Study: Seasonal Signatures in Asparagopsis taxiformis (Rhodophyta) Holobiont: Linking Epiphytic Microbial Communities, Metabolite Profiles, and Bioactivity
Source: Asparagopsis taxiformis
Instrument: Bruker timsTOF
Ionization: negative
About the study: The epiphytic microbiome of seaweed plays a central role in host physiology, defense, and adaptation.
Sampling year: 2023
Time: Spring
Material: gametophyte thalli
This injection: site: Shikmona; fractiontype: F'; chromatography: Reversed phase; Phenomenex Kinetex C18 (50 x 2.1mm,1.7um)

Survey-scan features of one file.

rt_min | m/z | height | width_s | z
6.90 | 260.8419 | 3.3e3 | 9 | -
6.90 | 256.8459 | 3.2e3 | 8 | -
6.90 | 458.6728 | 2.1e3 | 32 | -
6.90 | 686.7547 | 1.8e3 | 5 | -
6.90 | 682.9414 | 1.8e3 | 16 | -
6.90 | 684.9357 | 1.8e3 | 10 | -
6.90 | 402.7474 | 1.4e3 | 7 | -
6.92 | 284.8408 | 3.4e3 | 5 | -
6.92 | 288.8364 | 3.1e3 | 6 | -
6.92 | 724.4494 | 2.7e3 | 5 | -
6.92 | 726.4490 | 2.0e3 | 6 | -
6.92 | 562.5993 | 1.8e3 | 11 | -
6.92 | 400.7490 | 1.7e3 | 6 | -
6.92 | 564.5967 | 1.6e3 | 9 | -
6.92 | 126.9198 | 1.4e3 | 32 | -
6.92 | 372.7543 | 1.4e3 | 5 | -
6.94 | 386.9091 | 2.3e3 | 5 | -
6.94 | 460.9461 | 1.7e3 | 5 | -
6.94 | 255.2335 | 1.2e3 | 19 | -
6.97 | 324.0785 | 2.6e3 | 9 | -
6.97 | 312.1723 | 2.5e3 | 6 | -
6.97 | 318.2190 | 2.1e3 | 6 | -
6.99 | 300.8366 | 4.4e3 | 7 | -
6.99 | 540.7332 | 3.8e3 | 9 | -
6.99 | 544.7285 | 3.5e3 | 7 | -
6.99 | 622.6583 | 2.8e3 | 7 | -
6.99 | 306.8301 | 2.5e3 | 6 | -
6.99 | 683.5103 | 1.9e3 | 8 | -
6.99 | 681.5136 | 1.6e3 | 6 | -
6.99 | 620.6582 | 1.4e3 | 6 | -
7.02 | 305.2158 | 3.4e3 | 11 | -
7.02 | 210.8400 | 3.0e3 | 40 | -
7.02 | 274.1814 | 2.6e3 | 10 | -
7.02 | 136.8776 | 1.8e3 | 141 | -
7.04 | 644.5728 | 4.2e3 | 7 | -
7.04 | 656.5903 | 3.7e3 | 7 | -
7.04 | 354.8286 | 3.7e3 | 7 | -
7.04 | 660.5867 | 3.6e3 | 7 | -
7.04 | 358.8234 | 3.5e3 | 9 | -
7.04 | 434.7360 | 3.2e3 | 7 | -
7.04 | 436.7348 | 3.1e3 | 6 | -
7.04 | 646.5705 | 2.8e3 | 7 | -
7.06 | 122.9676 | 3.7e3 | 270 | -
7.06 | 258.8261 | 2.6e3 | 30 | -
7.06 | 716.4889 | 2.5e3 | 5 | -
7.06 | 454.8180 | 2.0e3 | 7 | -
7.13 | 195.1389 | 2.4e3 | 8 | -
7.13 | 746.8873 | 1.6e3 | 20 | -
7.13 | 164.9194 | 1.5e3 | 10 | -
7.16 | 702.9345 | 2.5e3 | 20 | -
7.16 | 704.9356 | 2.0e3 | 22 | -
7.16 | 138.9404 | 1.6e3 | 85 | -
7.18 | 690.5289 | 4.4e3 | 7 | -
7.18 | 330.7435 | 1.5e3 | 15 | -
7.21 | 712.4638 | 3.2e3 | 7 | -
7.24 | 686.6557 | 2.9e3 | 9 | -
7.24 | 714.4632 | 2.4e3 | 7 | -
7.24 | 264.8195 | 2.0e3 | 76 | -
7.24 | 166.9171 | 1.6e3 | 18 | -
7.24 | 166.8976 | 1.4e3 | 28 | -
7.27 | 560.6966 | 4.6e3 | 9 | -
7.27 | 246.8261 | 4.1e3 | 19 | -
7.27 | 312.8228 | 3.8e3 | 29 | -
7.27 | 688.6531 | 3.8e3 | 11 | -
7.27 | 562.6947 | 3.5e3 | 9 | -
7.27 | 558.6991 | 2.8e3 | 7 | -
7.27 | 690.6520 | 2.6e3 | 10 | -
7.27 | 220.8296 | 2.6e3 | 41 | -
7.27 | 260.8243 | 2.1e3 | 26 | -
7.27 | 262.8214 | 2.0e3 | 61 | -
7.27 | 640.5287 | 1.9e3 | 11 | -
7.27 | 242.7902 | 1.5e3 | 26 | -
7.31 | 288.7785 | 2.8e3 | 12 | -
7.31 | 766.4436 | 2.7e3 | 13 | -
7.31 | 768.4412 | 2.7e3 | 13 | -
7.31 | 640.6222 | 1.9e3 | 16 | -
7.31 | 638.5309 | 1.8e3 | 12 | -
7.31 | 240.7923 | 1.5e3 | 19 | -
7.31 | 644.6193 | 1.2e3 | 7 | -
7.34 | 690.5688 | 3.6e3 | 6 | -
7.34 | 642.6206 | 2.5e3 | 16 | -
7.34 | 498.5693 | 2.4e3 | 9 | -
7.34 | 383.2440 | 2.3e3 | 10 | -
7.34 | 560.6211 | 1.7e3 | 10 | -
7.34 | 500.5675 | 1.6e3 | 7 | -
7.36 | 666.6650 | 4.3e3 | 12 | -
7.36 | 664.6670 | 4.2e3 | 12 | -
7.36 | 600.6505 | 3.7e3 | 12 | -
7.36 | 682.5748 | 3.0e3 | 5 | -
7.36 | 610.6408 | 2.8e3 | 11 | -
7.36 | 652.6502 | 2.6e3 | 12 | -
7.36 | 524.7217 | 2.2e3 | 12 | -
7.38 | 485.2826 | 1.8e3 | 5 | -
7.38 | 521.2517 | 1.5e3 | 5 | -
7.38 | 318.7404 | 1.4e3 | 14 | -
7.38 | 164.9195 | 1.2e3 | 18 | -
7.40 | 226.8326 | 1.5e3 | 6 | -
7.41 | 188.9055 | 1.6e3 | 9 | -
7.43 | 276.7995 | 4.2e3 | 170 | -
7.45 | 732.5582 | 3.5e3 | 11 | -
7.45 | 734.5560 | 3.5e3 | 11 | -
7.45 | 730.5604 | 1.7e3 | 10 | -
7.45 | 736.5545 | 1.6e3 | 8 | -
7.47 | 653.3007 | 2.6e3 | 5 | -
7.47 | 519.2717 | 2.6e3 | 9 | -
7.48 | 140.9783 | 1.9e3 | 107 | -
7.50 | 337.2060 | 2.6e3 | 4 | -
7.52 | 700.5148 | 1.9e3 | 37 | -
7.52 | 457.7408 | 1.7e3 | 8 | -
7.52 | 166.9173 | 1.4e3 | 14 | -
7.52 | 215.8378 | 1.3e3 | 8 | -
7.54 | 694.5201 | 4.6e3 | 40 | -
7.54 | 538.6632 | 3.5e3 | 11 | -
7.54 | 634.6031 | 3.0e3 | 14 | -
7.54 | 632.6045 | 2.9e3 | 17 | -
7.54 | 494.6733 | 1.9e3 | 32 | -
7.54 | 540.6611 | 1.9e3 | 18 | -
7.54 | 692.5214 | 1.8e3 | 39 | -
7.54 | 636.6012 | 1.6e3 | 7 | -
7.54 | 492.6757 | 1.5e3 | 7 | -
7.54 | 496.6726 | 1.4e3 | 8 | -
7.54 | 162.9604 | 1.4e3 | 11 | -
7.55 | 294.9040 | 2.3e3 | 154 | -
7.55 | 536.6656 | 2.2e3 | 12 | -
7.55 | 665.0833 | 1.6e3 | 6 | -
7.55 | 124.9241 | 1.6e3 | 16 | -
7.57 | 345.2074 | 2.1e3 | 8 | -
7.59 | 326.7524 | 1.9e3 | 41 | -
7.60 | 569.6223 | 4.6e3 | 11 | -
7.64 | 553.4103 | 2.0e3 | 11 | -
7.68 | 460.6710 | 4.5e3 | 17 | -
7.68 | 462.6689 | 3.2e3 | 17 | -
7.68 | 476.3412 | 2.3e3 | 11 | -
7.70 | 228.9320 | 3.9e3 | 163 | -
7.70 | 458.6731 | 2.9e3 | 18 | -
7.70 | 562.6000 | 1.6e3 | 6 | -
7.71 | 204.9133 | 1.7e3 | 39 | -
7.71 | 251.2014 | 1.3e3 | 5 | -
7.73 | 471.1614 | 2.6e3 | 8 | -
7.73 | 531.1824 | 2.6e3 | 7 | -
7.73 | 312.9142 | 1.3e3 | 24 | -
7.75 | 281.2488 | 4.1e3 | 8 | -
7.75 | 507.1379 | 2.4e3 | 8 | -
7.75 | 166.8976 | 1.6e3 | 24 | -
7.77 | 215.8377 | 1.1e3 | 7 | -
7.79 | 208.9082 | 1.5e3 | 48 | -
7.81 | 357.2545 | 2.7e3 | 5 | -
7.83 | 263.1652 | 4.0e3 | 5 | -
7.83 | 447.1378 | 2.7e3 | 6 | -
7.84 | 221.1551 | 1.2e3 | 16 | -
7.86 | 602.7526 | 3.6e3 | 6 | -
7.86 | 419.2802 | 3.5e3 | 10 | -
7.86 | 422.8906 | 3.5e3 | 5 | -
7.86 | 426.8861 | 3.3e3 | 6 | -
7.86 | 598.7565 | 3.1e3 | 6 | -
7.86 | 307.1964 | 1.8e3 | 21 | -
7.89 | 433.2594 | 3.8e3 | 6 | -
7.91 | 596.6611 | 3.5e3 | 7 | -
7.91 | 718.5784 | 2.9e3 | 6 | -
7.91 | 628.6417 | 2.6e3 | 5 | -
7.91 | 672.5898 | 2.4e3 | 5 | -
7.91 | 722.5734 | 1.6e3 | 5 | -
7.93 | 273.1502 | 3.9e3 | 5 | -
7.93 | 586.6711 | 3.2e3 | 6 | -
7.93 | 720.5758 | 3.0e3 | 7 | -
7.93 | 140.9784 | 1.5e3 | 14 | -
7.93 | 383.1753 | 1.0e3 | 16 | -
7.97 | 512.7564 | 3.1e3 | 6 | -
7.97 | 510.7585 | 2.3e3 | 5 | -
7.97 | 557.3613 | 1.6e3 | 9 | -
7.97 | 242.7899 | 1.3e3 | 8 | -
7.99 | 596.5613 | 4.6e3 | 6 | -
7.99 | 640.5517 | 3.5e3 | 5 | -
7.99 | 642.5491 | 3.3e3 | 6 | -
7.99 | 590.5669 | 2.9e3 | 6 | -
7.99 | 514.7556 | 2.6e3 | 5 | -
7.99 | 514.6549 | 1.9e3 | 5 | -
8.01 | 236.7557 | 4.2e3 | 6 | -
8.01 | 556.6061 | 3.9e3 | 9 | -
8.01 | 242.7499 | 3.7e3 | 6 | -
8.01 | 533.1540 | 1.5e3 | 7 | -
8.03 | 766.4247 | 3.9e3 | 7 | -
8.03 | 768.4234 | 3.8e3 | 7 | -
8.03 | 288.7380 | 3.8e3 | 10 | -
8.03 | 562.5999 | 3.5e3 | 9 | -
8.03 | 632.5184 | 3.4e3 | 5 | -
8.03 | 277.2177 | 3.2e3 | 12 | -
8.03 | 414.7650 | 3.1e3 | 9 | -
8.03 | 764.4264 | 3.1e3 | 6 | -
8.03 | 718.4381 | 3.0e3 | 5 | -
8.03 | 578.5962 | 3.0e3 | 7 | -
8.03 | 572.6016 | 3.0e3 | 7 | -
8.03 | 644.5073 | 2.8e3 | 6 | -
8.03 | 720.4371 | 2.8e3 | 5 | -
8.03 | 674.4903 | 2.4e3 | 5 | -
8.03 | 416.7624 | 2.3e3 | 6 | -
8.03 | 738.5645 | 1.8e3 | 9 | -
8.03 | 118.9267 | 1.6e3 | 31 | -
8.06 | 136.8917 | 1.4e3 | 23 | -
8.07 | 567.2752 | 3.2e3 | 5 | -
8.07 | 602.7699 | 2.8e3 | 7 | -
8.07 | 604.7684 | 2.0e3 | 6 | -
8.07 | 424.9066 | 1.7e3 | 6 | -
8.09 | 426.9044 | 3.5e3 | 8 | -
8.09 | 600.7718 | 2.2e3 | 6 | -
8.09 | 428.9017 | 2.0e3 | 6 | -
8.09 | 393.2647 | 1.7e3 | 10 | -
8.09 | 419.1513 | 1.2e3 | 10 | -
8.11 | 367.1632 | 1.5e3 | 17 | -
8.15 | 461.3634 | 3.9e3 | 6 | -
8.15 | 483.3238 | 2.2e3 | 9 | -
8.15 | 283.2646 | 1.9e3 | 8 | -
8.15 | 188.9053 | 1.1e3 | 8 | -
8.20 | 499.2087 | 2.5e3 | 4 | -
8.20 | 479.3043 | 2.4e3 | 8 | -
8.20 | 138.8753 | 2.1e3 | 164 | -
8.20 | 497.2124 | 1.8e3 | 5 | -
8.20 | 345.2472 | 1.5e3 | 7 | -
8.20 | 533.1326 | 1.4e3 | 5 | -
8.22 | 269.2853 | 4.5e3 | 6 | -
8.22 | 487.1847 | 4.0e3 | 11 | 1
8.22 | 513.2261 | 3.5e3 | 9 | -
8.22 | 511.2283 | 3.4e3 | 9 | -
8.22 | 443.1414 | 2.0e3 | 49 | -
8.22 | 600.7565 | 1.4e3 | 4 | -
8.23 | 431.3019 | 2.4e3 | 8 | -
8.23 | 497.2124 | 1.8e3 | 5 | -
8.25 | 297.2437 | 3.3e3 | 10 | -
8.25 | 134.9731 | 1.4e3 | 8 | -
8.25 | 469.2372 | 1.3e3 | 11 | -
8.27 | 720.5719 | 4.2e3 | 5 | -
8.27 | 724.5690 | 3.6e3 | 5 | -
8.27 | 660.6561 | 3.3e3 | 6 | -
8.27 | 658.6581 | 2.7e3 | 6 | -
8.27 | 419.2833 | 2.2e3 | 8 | -
8.36 | 460.6707 | 1.4e3 | 8 | -
8.39 | 184.8638 | 3.4e3 | 26 | -
8.39 | 166.8975 | 2.5e3 | 9 | -
8.39 | 341.2702 | 2.4e3 | 18 | -
8.39 | 562.1885 | 2.3e3 | 6 | -
8.39 | 324.7540 | 1.1e3 | 6 | -
8.44 | 591.3530 | 2.3e3 | 6 | -
8.46 | 511.3272 | 2.0e3 | 19 | -
8.46 | 507.3682 | 1.8e3 | 6 | -
8.52 | 525.3431 | 3.9e3 | 30 | -
8.54 | 343.2681 | 3.6e3 | 19 | -
8.54 | 534.2260 | 2.1e3 | 14 | -
8.56 | 547.2965 | 4.6e3 | 9 | 1
8.56 | 489.2709 | 3.5e3 | 16 | -
8.56 | 134.9731 | 1.7e3 | 27 | -
8.56 | 403.2886 | 1.6e3 | 34 | -
8.58 | 487.2748 | 3.7e3 | 9 | -
8.58 | 336.3276 | 3.1e3 | 5 | -
8.58 | 448.8909 | 2.5e3 | 5 | -
8.58 | 433.3326 | 2.5e3 | 6 | -
8.58 | 408.3117 | 2.3e3 | 5 | -
8.58 | 138.9402 | 1.9e3 | 55 | -
8.60 | 270.2521 | 1.6e3 | 8 | -
8.64 | 649.1277 | 3.0e3 | 5 | -
8.64 | 429.2472 | 2.9e3 | 69 | -
8.66 | 380.7141 | 1.4e3 | 20 | -
8.68 | 484.3058 | 4.5e3 | 5 | -
8.68 | 154.9475 | 1.8e3 | 79 | -
8.68 | 567.4270 | 1.5e3 | 5 | -
8.71 | 521.1408 | 4.3e3 | 5 | -
8.71 | 591.2457 | 4.0e3 | 15 | -
8.71 | 535.2191 | 2.2e3 | 15 | -
8.71 | 579.2281 | 2.0e3 | 15 | -
8.71 | 577.2302 | 1.7e3 | 7 | -
8.73 | 511.3213 | 2.7e3 | 5 | -
8.75 | 691.2868 | 3.3e3 | 52 | -
8.77 | 334.3118 | 4.0e3 | 5 | -
8.77 | 398.3277 | 3.6e3 | 5 | -
8.77 | 365.2184 | 1.9e3 | 32 | -
8.79 | 659.0509 | 4.1e3 | 7 | -
8.79 | 341.2701 | 3.1e3 | 8 | -
8.79 | 481.3321 | 2.3e3 | 5 | -
8.82 | 534.3031 | 4.6e3 | 7 | -
8.82 | 534.3817 | 2.3e3 | 22 | -
8.82 | 368.3171 | 1.5e3 | 7 | -
8.83 | 428.3383 | 4.5e3 | 9 | 1
8.83 | 465.2245 | 1.8e3 | 44 | -
8.86 | 554.8029 | 4.5e3 | 5 | -
8.86 | 233.1911 | 4.3e3 | 6 | -
8.86 | 468.2344 | 1.8e3 | 39 | -
8.86 | 286.7398 | 1.3e3 | 9 | -
8.88 | 172.9581 | 1.8e3 | 37 | -
8.90 | 427.0564 | 3.2e3 | 5 | -
8.92 | 284.2600 | 3.9e3 | 52 | -
8.92 | 557.3615 | 2.6e3 | 9 | -
8.92 | 465.3078 | 1.4e3 | 17 | -
8.94 | 323.2207 | 4.7e3 | 7 | -
8.94 | 561.4382 | 4.0e3 | 9 | 1
8.94 | 295.2256 | 3.8e3 | 6 | -
8.94 | 337.2367 | 3.3e3 | 6 | -
8.94 | 663.5054 | 2.5e3 | 6 | -
8.94 | 621.4043 | 1.6e3 | 7 | -
8.94 | 496.2818 | 1.6e3 | 25 | -
8.97 | 729.6259 | 3.6e3 | 10 | 1
8.97 | 305.2487 | 1.9e3 | 12 | -
8.99 | 517.2924 | 1.3e3 | 12 | -
9.04 | 547.2385 | 4.1e3 | 7 | -
9.04 | 545.2404 | 3.1e3 | 7 | -
9.04 | 425.1855 | 1.7e3 | 35 | -
9.06 | 467.2318 | 4.1e3 | 72 | -
9.06 | 411.1696 | 2.0e3 | 158 | -
9.06 | 476.2758 | 1.7e3 | 25 | -
9.09 | 681.3223 | 1.6e3 | 12 | -
9.12 | 688.3153 | 1.8e3 | 22 | -
9.14 | 489.3015 | 3.2e3 | 9 | -
9.14 | 755.6403 | 1.9e3 | 7 | -
9.14 | 666.3036 | 1.6e3 | 24 | -
9.17 | 680.3181 | 3.8e3 | 35 | -
9.17 | 539.3512 | 2.7e3 | 12 | -
9.17 | 702.3305 | 1.7e3 | 27 | -
9.20 | 432.2485 | 4.6e3 | 7 | -
9.20 | 573.2305 | 3.1e3 | 9 | -
9.20 | 468.2263 | 3.1e3 | 7 | 1
9.20 | 575.3285 | 3.0e3 | 14 | -
9.20 | 138.9401 | 2.7e3 | 14 | -
9.20 | 515.3055 | 2.6e3 | 7 | -
9.20 | 559.2141 | 2.1e3 | 9 | -
9.20 | 577.3259 | 2.1e3 | 11 | -
9.23 | 140.9381 | 2.4e3 | 28 | -
9.26 | 238.9127 | 1.4e3 | 32 | -
9.26 | 383.1751 | 1.1e3 | 9 | -
9.29 | 460.3469 | 4.3e3 | 7 | -
9.29 | 455.2725 | 3.9e3 | 37 | -
9.38 | 307.2644 | 3.2e3 | 14 | -
9.38 | 236.1057 | 1.6e3 | 69 | -
9.38 | 563.2487 | 1.4e3 | 10 | -
9.40 | 299.0272 | 3.4e3 | 12 | -
9.40 | 127.0015 | 1.8e3 | 96 | -
9.44 | 469.2873 | 4.1e3 | 57 | 1
9.44 | 551.0970 | 4.0e3 | 7 | -
9.44 | 599.5439 | 2.6e3 | 14 | -
9.44 | 715.4172 | 2.4e3 | 9 | -
9.44 | 271.2557 | 2.1e3 | 16 | -
9.44 | 555.3903 | 1.9e3 | 10 | -
9.44 | 553.3697 | 1.7e3 | 16 | -
9.44 | 612.3313 | 1.2e3 | 9 | -
9.46 | 172.9582 | 1.4e3 | 17 | -
9.49 | 447.2377 | 2.8e3 | 52 | -
9.49 | 282.2806 | 2.6e3 | 13 | -
9.49 | 316.7395 | 1.5e3 | 89 | -
9.52 | 305.2488 | 3.5e3 | 7 | -
9.52 | 652.2874 | 3.1e3 | 12 | -
9.52 | 488.2571 | 2.4e3 | 11 | -
9.52 | 612.2712 | 2.0e3 | 7 | -
9.52 | 411.2579 | 1.6e3 | 69 | -
9.56 | 715.4582 | 3.9e3 | 14 | 1
9.56 | 297.2804 | 3.1e3 | 9 | -
9.56 | 635.2818 | 2.6e3 | 10 | -
9.56 | 507.3694 | 2.4e3 | 15 | -
9.59 | 242.8301 | 1.3e3 | 43 | -
9.61 | 720.2962 | 3.7e3 | 14 | -
9.61 | 328.2861 | 2.4e3 | 13 | -
9.67 | 653.4281 | 2.8e3 | 23 | -
9.69 | 625.5596 | 3.8e3 | 10 | -
9.72 | 221.1547 | 1.9e3 | 194 | -
9.72 | 563.2484 | 1.4e3 | 23 | -
9.75 | 548.4249 | 3.9e3 | 100 | -
9.75 | 421.2810 | 2.0e3 | 115 | -
9.78 | 282.2804 | 2.4e3 | 33 | -
9.78 | 679.2755 | 2.0e3 | 93 | -
9.78 | 138.9404 | 1.3e3 | 9 | -
9.81 | 680.3177 | 4.6e3 | 18 | -
9.81 | 666.3034 | 2.6e3 | 23 | -
9.81 | 536.2946 | 2.0e3 | 11 | -
9.84 | 556.3012 | 4.3e3 | 16 | 1
9.84 | 391.0210 | 4.1e3 | 15 | -
9.84 | 612.2719 | 4.1e3 | 11 | -
9.84 | 652.1467 | 3.8e3 | 8 | -
9.84 | 639.2316 | 3.8e3 | 9 | -
9.84 | 678.2775 | 2.3e3 | 15 | -
9.84 | 448.2443 | 2.2e3 | 9 | -
9.84 | 305.0032 | 2.0e3 | 15 | -
9.84 | 677.2807 | 2.0e3 | 24 | -
9.87 | 405.0371 | 4.1e3 | 15 | -
9.87 | 468.2490 | 2.2e3 | 8 | -
9.87 | 345.0162 | 2.0e3 | 9 | -
9.87 | 648.2499 | 1.7e3 | 8 | -
9.90 | 757.6557 | 4.1e3 | 7 | -
9.90 | 332.2967 | 3.8e3 | 20 | -
9.90 | 457.2596 | 1.4e3 | 13 | -
9.90 | 915.5948 | 1.1e3 | 9 | -
9.93 | 913.5833 | 1.6e3 | 7 | -
10.00 | 480.9532 | 2.5e3 | 17 | -
10.00 | 555.2668 | 2.5e3 | 121 | -
10.00 | 742.9065 | 2.2e3 | 7 | -
10.00 | 429.2131 | 1.2e3 | 19 | -
10.03 | 397.3325 | 4.4e3 | 15 | -
10.03 | 663.0357 | 2.0e3 | 9 | -
10.03 | 140.9381 | 1.4e3 | 19 | -
10.03 | 511.2602 | 1.4e3 | 47 | -
10.12 | 832.3226 | 4.5e3 | 36 | -
10.12 | 442.2648 | 1.8e3 | 60 | -
10.12 | 435.2969 | 1.7e3 | 113 | -
10.12 | 239.0607 | 1.5e3 | 9 | -
10.12 | 733.4341 | 1.5e3 | 60 | -
